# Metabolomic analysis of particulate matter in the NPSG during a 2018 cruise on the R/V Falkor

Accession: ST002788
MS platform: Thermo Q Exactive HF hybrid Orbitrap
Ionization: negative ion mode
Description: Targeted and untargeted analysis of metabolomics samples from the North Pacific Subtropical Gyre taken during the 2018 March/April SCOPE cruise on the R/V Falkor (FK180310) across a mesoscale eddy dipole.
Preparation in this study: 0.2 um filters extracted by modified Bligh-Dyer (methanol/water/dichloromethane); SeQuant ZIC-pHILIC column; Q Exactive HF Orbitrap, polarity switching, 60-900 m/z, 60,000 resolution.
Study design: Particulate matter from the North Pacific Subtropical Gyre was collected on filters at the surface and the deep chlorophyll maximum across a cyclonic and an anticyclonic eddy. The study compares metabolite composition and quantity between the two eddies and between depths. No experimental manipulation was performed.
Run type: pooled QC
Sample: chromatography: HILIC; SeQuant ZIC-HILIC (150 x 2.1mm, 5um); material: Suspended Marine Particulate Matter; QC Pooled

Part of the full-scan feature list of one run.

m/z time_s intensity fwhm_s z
259.732 468 3.6e5 13 -
227.312 468 1.8e5 16 -
261.729 468 1.6e5 11 -
171.102 468 1.1e5 39 -
83.049 468 1.0e5 14 -
227.092 468 9.3e4 7 -
123.901 469 2.2e5 15 -
229.108 469 9.5e4 35 -
60.979 470 1.6e5 18 -
271.119 470 1.1e5 25 -
268.732 470 1.0e5 11 -
335.172 470 9.4e4 9 -
257.734 471 4.3e5 14 -
220.894 471 1.4e5 19 -
198.078 472 1.3e5 8 -
134.035 473 4.4e5 5 -
131.035 473 4.2e5 6 -
92.024 473 4.2e5 5 -
171.067 473 3.8e5 5 -
148.051 473 3.6e5 11 -
136.051 473 3.5e5 11 -
82.029 473 3.3e5 5 -
157.051 473 3.3e5 5 -
133.051 473 2.7e5 10 -
66.009 473 2.5e5 6 -
186.078 473 2.4e5 12 -
158.844 473 2.4e5 47 -
122.035 473 2.4e5 15 -
162.067 473 1.9e5 8 -
218.896 473 1.8e5 23 -
111.019 473 1.7e5 14 -
125.035 473 1.6e5 20 -
197.807 473 1.4e5 16 -
121.040 473 1.2e5 8 -
216.898 473 1.2e5 9 -
178.815 474 6.1e5 20 -
120.056 474 4.9e5 5 -
160.842 474 4.7e5 52 -
130.040 474 4.5e5 5 -
105.045 474 3.8e5 6 -
68.013 474 3.7e5 8 -
124.051 474 2.5e5 7 -
93.008 474 2.5e5 5 -
110.035 474 2.3e5 12 -
147.067 474 2.2e5 16 -
201.113 474 2.1e5 53 -
255.736 474 1.9e5 13 -
144.056 474 1.8e5 23 -
111.055 474 1.6e5 15 -
108.019 474 1.5e5 13 -
61.009 474 1.5e5 26 -
138.066 474 1.4e5 9 -
146.071 474 1.4e5 13 -
114.019 474 1.3e5 17 -
133.040 474 1.2e5 7 -
97.039 474 1.2e5 9 -
107.037 474 1.1e5 5 -
237.124 474 1.1e5 20 -
347.171 474 6.5e4 8 -
176.817 475 3.9e5 20 -
211.786 475 1.9e5 9 -
289.070 475 9.3e4 12 -
155.070 475 9.2e4 20 -
180.812 475 2.9e5 20 -
213.784 475 2.8e5 15 -
89.023 475 1.5e5 28 -
227.129 476 1.4e5 8 -
182.810 476 1.1e5 8 -
134.071 476 1.0e5 5 -
152.947 478 1.1e5 37 -
137.940 478 1.1e5 15 -
261.742 478 8.4e4 5 -
61.027 479 2.3e5 24 -
215.781 479 1.7e5 18 -
101.023 480 1.1e5 18 -
273.098 480 9.4e4 12 -
241.108 480 8.8e4 5 -
134.894 481 2.4e5 34 -
136.891 481 1.0e5 21 -
60.975 481 8.5e4 5 -
330.862 481 7.4e4 10 -
101.034 482 8.5e4 13 -
150.950 483 2.0e5 39 -
154.875 483 1.4e5 19 -
374.869 483 1.4e5 19 -
158.870 483 7.6e4 20 -
60.870 484 4.3e5 16 -
92.927 484 4.1e5 10 -
376.866 484 2.0e5 15 -
60.957 484 1.8e5 16 -
136.876 484 1.5e5 56 -
177.869 484 1.1e5 14 -
131.035 485 2.6e5 6 -
358.856 485 1.2e5 13 -
90.008 485 9.8e4 9 -
61.010 485 9.2e4 15 -
133.040 485 8.6e4 7 -
117.055 485 7.5e4 15 -
80.964 485 3.2e5 13 -
61.017 485 2.0e5 14 -
135.970 485 1.7e5 39 -
193.071 485 1.5e5 10 -
71.013 485 7.9e4 5 -
167.836 486 2.8e5 31 -
103.039 486 9.6e4 41 -
169.833 487 3.5e5 36 -
177.837 487 2.4e5 20 -
171.831 487 2.1e5 27 -
157.015 487 9.5e4 21 -
60.980 487 9.4e4 5 -
178.833 488 5.2e5 23 -
60.967 488 4.0e5 13 -
65.013 488 2.6e5 5 -
156.872 488 1.8e5 25 -
96.953 488 8.4e4 33 -
252.793 488 7.7e4 11 -
100.039 489 8.7e4 10 -
96.008 489 8.1e4 22 -
99.019 489 6.9e4 9 -
61.002 490 5.2e5 6 -
136.862 490 3.5e5 54 -
131.035 490 2.0e5 5 -
286.912 490 1.3e5 37 -
111.055 490 9.7e4 5 -
356.858 490 9.7e4 15 -
199.097 490 8.1e4 17 -
316.707 491 1.3e5 18 -
250.796 491 7.9e4 8 -
165.019 491 6.4e4 18 -
208.934 492 4.5e5 35 -
95.957 492 8.5e4 31 -
312.712 493 1.5e5 18 -
212.940 493 1.1e5 14 -
173.842 494 2.8e5 24 -
210.931 494 2.0e5 34 -
314.709 494 1.8e5 15 -
214.937 494 9.1e4 7 -
171.138 494 7.2e4 23 -
208.843 495 1.6e5 31 -
172.910 495 9.6e4 32 -
269.763 495 8.6e4 9 -
284.268 495 7.8e4 25 -
172.957 495 7.6e4 26 -
83.049 495 7.4e4 8 -
196.064 495 4.0e4 6 -
268.762 495 2.6e5 17 -
112.985 495 5.7e4 6 -
190.816 496 7.3e4 30 -
186.882 497 2.3e5 44 -
313.909 497 1.6e5 21 -
232.925 497 1.4e5 48 -
61.036 497 1.4e5 20 -
187.883 497 7.0e4 22 -
293.176 497 6.9e4 28 -
206.846 498 2.6e5 44 -
204.848 498 1.6e5 54 -
225.813 498 1.1e5 17 -
114.019 498 8.8e4 31 -
200.173 498 4.1e4 6 -
131.035 499 3.2e5 7 -
314.906 499 2.8e5 22 -
270.759 499 2.7e5 18 -
157.051 499 2.5e5 9 -
134.035 499 2.3e5 12 -
150.066 499 1.6e5 11 -
272.757 499 1.4e5 16 -
198.078 499 1.2e5 19 -
162.066 499 1.0e5 7 -
223.816 499 8.2e4 17 -
111.019 499 7.9e4 17 -
138.066 499 7.7e4 9 -
119.024 499 6.2e4 9 -
111.044 499 5.4e4 4 -
248.054 499 5.3e4 6 -
312.909 500 5.5e5 30 -
226.809 500 3.8e5 23 1
155.001 500 2.3e5 58 -
108.936 500 1.4e5 34 -
214.859 500 1.4e5 33 -
266.765 500 1.0e5 19 -
256.236 500 7.6e4 25 -
101.023 500 7.4e4 15 -
346.872 500 6.7e4 13 -
288.909 500 6.2e4 25 -
224.812 501 4.4e5 24 -
130.040 501 3.5e5 9 -
168.916 501 2.3e5 46 -
222.815 501 2.2e5 23 -
138.874 501 1.9e5 57 -
332.916 501 1.8e5 31 -
186.078 501 1.8e5 10 -
311.912 501 1.6e5 24 -
90.009 501 1.3e5 12 -
172.062 501 1.2e5 7 -
133.040 501 1.2e5 7 -
121.040 501 1.1e5 13 -
146.071 501 1.0e5 9 -
89.013 501 9.9e4 8 -
116.024 501 9.6e4 7 -
69.008 501 9.1e4 16 -
149.046 501 6.4e4 9 -
330.919 502 4.4e5 30 -
93.008 502 1.2e5 19 -
207.846 502 8.3e4 24 -
61.010 502 7.2e4 26 -
94.956 503 5.1e5 51 -
111.926 503 3.6e5 18 -
93.960 503 2.0e5 39 -
60.957 503 1.2e5 15 -
99.019 503 9.1e4 8 -
138.859 503 7.8e4 36 -
189.880 503 7.4e4 43 -
172.028 503 5.8e4 10 -
117.055 503 5.4e4 26 -
60.967 504 3.8e5 5 -
61.017 504 1.5e5 8 -
66.009 504 1.4e5 7 -
336.899 504 1.0e5 26 -
257.925 504 7.8e4 18 -
200.094 504 6.8e4 15 -
108.019 504 6.7e4 10 -
138.019 504 6.2e4 11 -
110.933 504 5.2e4 16 -
196.801 504 5.0e4 50 -
131.035 505 2.5e5 5 -
258.921 505 2.5e5 35 -
190.876 505 1.5e5 35 -
202.073 505 7.2e4 13 -
335.172 505 6.1e4 32 -
188.879 506 3.0e5 45 -
252.942 506 2.1e5 41 -
329.923 506 1.3e5 18 -
254.939 506 1.0e5 28 -
216.856 506 7.7e4 21 -
261.098 506 5.3e4 9 -
119.060 506 4.7e4 9 -
605.541 506 4.4e4 4 -
273.098 507 7.1e4 10 -
187.097 507 2.1e5 32 -
212.862 507 1.3e5 38 -
331.919 507 9.8e4 35 -
257.103 507 7.4e4 11 -
74.961 507 6.2e4 9 -
151.039 507 5.1e4 15 -
97.972 508 7.5e4 43 -
61.009 508 6.7e4 28 -
257.939 508 6.2e4 5 -
130.040 509 2.2e5 4 -
118.040 509 1.6e5 7 -
95.024 509 1.1e5 7 -
276.932 509 9.0e4 36 -
259.921 509 5.5e4 23 -
60.870 510 2.1e5 9 -
197.808 510 3.2e4 8 -
307.140 512 9.7e4 54 -
199.954 512 7.1e4 34 -
185.154 512 4.4e4 15 -
391.198 512 4.2e4 7 -
198.954 513 5.2e5 44 -
170.913 513 2.0e5 48 -
253.942 514 4.6e4 7 -
251.945 515 5.7e4 11 -
181.071 515 5.2e4 19 -
244.083 517 2.1e5 17 -
234.931 517 9.1e4 38 -
60.974 517 5.8e4 8 -
157.086 517 4.8e4 16 -
200.951 518 4.5e4 22 -
217.048 519 2.4e5 20 -
303.145 519 4.5e4 19 -
130.504 519 3.6e4 13 -
605.541 519 3.5e4 33 -
205.849 520 4.4e4 14 -
171.914 520 3.4e4 7 -
60.967 521 2.3e5 10 -
197.957 521 1.4e5 32 -
131.035 521 1.0e5 6 -
219.045 521 9.4e4 20 -
247.119 521 6.3e4 21 -
162.838 521 4.1e4 7 -
111.926 522 4.6e5 15 -
60.983 522 2.7e5 9 -
247.082 522 3.7e4 20 -
243.087 522 4.8e4 8 -
113.923 523 3.2e5 29 -
61.001 523 2.2e5 9 -
101.023 523 6.8e4 29 -
305.124 523 3.8e4 26 -
103.998 523 3.6e4 18 -
206.075 524 4.3e4 8 -
196.025 524 3.7e4 7 -
291.067 525 5.7e4 8 -
81.045 525 4.3e4 7 -
155.071 525 4.1e4 7 -
60.974 525 4.1e4 8 -
203.056 525 3.1e4 10 -
171.138 525 3.1e4 7 -
85.998 525 2.6e4 9 -
289.070 527 1.3e5 16 -
196.064 527 4.1e4 4 -
149.046 527 3.6e4 27 -
132.056 528 4.4e5 7 -
145.051 528 2.7e5 21 -
60.983 528 2.3e5 6 -
131.035 528 2.2e5 4 -
118.040 528 1.8e5 4 -
90.009 528 1.6e5 5 -
246.057 528 1.6e5 68 -
144.056 528 1.1e5 7 -
186.078 528 1.0e5 5 -
89.013 528 8.6e4 6 -
198.078 528 8.4e4 15 -
248.054 528 6.9e4 28 -
162.066 528 6.1e4 25 -
121.040 528 3.7e4 25 -
123.019 528 3.2e4 6 -
229.072 528 3.1e4 11 -
60.869 529 1.2e5 4 -
172.062 529 6.2e4 18 -
140.045 529 2.5e4 6 -
61.001 530 2.3e5 19 -
202.073 530 4.9e4 20 -
257.103 530 4.6e4 19 -
235.119 530 3.9e4 33 -
210.840 530 3.2e4 20 -
169.051 530 2.8e4 15 -
213.089 530 2.5e4 6 -
321.156 530 2.5e4 8 -
116.917 531 7.7e4 13 -
100.003 531 4.4e4 27 -
108.901 531 3.9e4 5 -
128.515 531 3.0e4 12 -
135.944 532 1.3e5 22 -
227.315 532 5.1e4 8 -
135.920 532 4.1e4 19 -
839.006 532 3.9e4 6 -
461.990 532 2.9e4 8 -
192.806 532 2.7e4 22 -
111.019 533 5.0e4 38 -
257.925 533 4.2e4 9 -
120.019 533 3.2e4 8 -
168.884 533 2.7e4 10 -
60.974 534 3.3e4 6 -
243.087 535 3.6e4 11 -
205.849 535 3.3e4 6 -
74.939 535 3.1e5 19 -
203.056 535 3.6e4 5 -
291.109 535 3.2e4 12 -
119.024 535 3.0e4 19 -
263.114 536 1.1e5 28 -
137.917 536 2.8e4 19 -
131.035 538 1.5e5 4 -
69.008 538 5.8e4 24 -
160.051 538 3.6e4 15 -
138.066 538 3.2e4 10 -
93.033 538 3.2e4 13 -
225.089 538 3.0e4 7 -
127.896 539 5.8e4 18 -
95.024 539 5.8e4 31 -
252.973 539 2.8e4 4 -
123.901 540 3.9e5 22 -
125.899 540 1.4e5 27 -
257.939 540 8.0e4 8 -
172.028 540 4.2e4 20 -
196.064 540 3.9e4 17 -
99.969 540 3.4e4 7 -
99.019 540 3.4e4 17 -
311.169 540 3.2e4 14 -
133.040 540 3.0e4 12 -
168.835 540 3.0e4 8 -
81.045 540 2.6e4 10 -
74.939 541 3.9e5 6 -
116.024 542 4.6e4 17 -
257.925 543 3.6e4 12 -
210.078 543 2.5e4 8 -
60.983 545 9.4e4 12 -
138.019 545 3.8e4 36 -
108.901 545 2.9e4 20 -
208.934 546 3.8e5 4 -
66.009 546 3.7e5 4 -
96.921 546 2.4e5 53 -
85.998 546 8.9e4 4 -
465.985 546 3.8e4 13 -
154.017 546 8.4e4 16 -
130.504 547 4.0e4 22 -
167.020 548 1.0e5 16 -
518.988 548 4.7e4 16 -
247.082 548 2.5e4 11 -
595.498 549 6.4e4 14 -
587.995 549 4.2e4 16 -
835.677 549 3.9e4 11 -
267.111 549 3.5e4 5 -
305.977 550 7.3e4 21 -
167.012 550 4.7e4 27 -
128.918 550 4.2e4 34 -
176.952 550 3.9e4 25 -
286.107 551 4.7e4 10 -
82.953 552 7.7e4 5 -
678.331 552 5.3e4 9 -
766.005 552 5.2e4 7 -
